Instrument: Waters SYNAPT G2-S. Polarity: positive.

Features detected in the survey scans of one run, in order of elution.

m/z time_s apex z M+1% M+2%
136.9309 138 4.7e2 - - -
196.8865 138 3.7e2 - - -
245.1856 138 3.3e2 - - -
259.1510 138 3.1e2 - - -
130.0084 138 2.7e2 - - -
275.8871 138 2.6e2 - - -
101.9588 138 1.7e2 - - -
771.2920 143 7.8e2 2 145 -
245.1358 143 5.2e2 - - -
257.0970 143 4.4e2 - - -
771.2785 143 4.0e2 1 54 -
837.7247 143 4.0e2 - - -
211.0930 143 3.7e2 - - -
210.9401 143 2.5e2 - - -
227.0883 146 1.5e3 - - -
782.2765 146 1.2e3 - - -
170.0963 146 1.1e3 - - -
282.2217 146 4.6e2 - - -
653.4905 146 4.5e2 - - -
201.8869 146 4.0e2 - - -
112.9667 146 3.5e2 - - -
193.0838 146 3.1e2 - - -
195.1206 146 2.5e2 - - -
110.0088 146 2.2e2 - - -
230.8894 146 2.1e2 - - -
251.1236 150 1.1e3 - - -
239.1235 150 2.5e2 - - -
241.0144 150 2.0e2 - - -
192.9212 150 1.9e2 - - -
357.8950 155 1.3e3 - - -
123.0809 155 1.0e3 - - -
231.0598 155 9.4e2 - - -
225.0430 155 7.6e2 - - -
240.0078 155 6.0e2 - - -
286.0123 155 5.9e2 - - -
335.9948 155 5.8e2 - - -
169.0865 155 4.5e2 - - -
838.2190 155 3.4e2 - - -
297.1664 155 3.4e2 - - -
177.1270 155 2.7e2 - - -
302.9154 158 1.3e3 - - -
304.9161 158 8.0e2 - - -
359.8924 158 8.0e2 - - -
227.1269 158 6.6e2 - - -
258.0186 158 5.5e2 - - -
249.1123 158 4.6e2 - - -
151.0760 158 3.9e2 - - -
311.9303 158 3.2e2 - - -
310.9355 158 2.8e2 - - -
168.9169 158 2.3e2 - - -
385.8421 158 1.8e2 - - -
271.1145 163 6.7e2 - - -
157.0827 163 4.8e2 - - -
648.0028 163 4.4e2 - - -
263.9041 163 3.7e2 - - -
105.9633 163 2.2e2 - - -
124.0878 163 2.1e2 - - -
784.5894 166 1.6e3 - - -
184.8859 166 1.0e3 - - -
784.3888 166 1.0e3 - - -
784.7901 166 7.5e2 - - -
314.9966 166 4.1e2 - - -
273.8882 166 2.1e2 - - -
221.0759 166 1.8e2 - - -
221.1146 166 1.8e2 - - -
245.0987 166 1.6e2 - - -
327.0727 171 8.8e2 - - -
217.8602 171 3.8e2 - - -
209.1143 171 3.8e2 - - -
243.8987 171 3.3e2 - - -
275.8904 171 2.6e2 - - -
126.9602 171 2.3e2 - - -
207.0984 175 8.2e2 - - -
124.9649 175 4.5e2 - - -
303.1784 175 3.9e2 - - -
182.9615 175 3.3e2 - - -
197.9084 175 3.0e2 - - -
237.9410 175 2.8e2 - - -
273.0917 175 2.6e2 - - -
249.1085 175 2.5e2 - - -
303.8835 175 1.8e2 - - -
133.9745 175 1.7e2 - - -
196.0945 178 9.3e2 - - -
307.1495 178 5.3e2 - - -
205.0827 178 4.9e2 - - -
246.8939 178 4.7e2 - - -
201.9555 178 3.8e2 - - -
225.1111 178 3.8e2 - - -
243.8841 178 3.7e2 - - -
209.9432 178 3.7e2 - - -
251.9068 178 2.6e2 - - -
234.8625 178 2.1e2 - - -
116.9679 183 3.3e2 - - -
459.2366 183 3.0e2 - - -
385.8367 183 2.5e2 - - -
139.9637 183 2.1e2 - - -
221.1641 183 2.0e2 - - -
174.1277 186 3.8e2 - - -
755.3788 186 3.2e2 - - -
140.9957 186 3.2e2 - - -
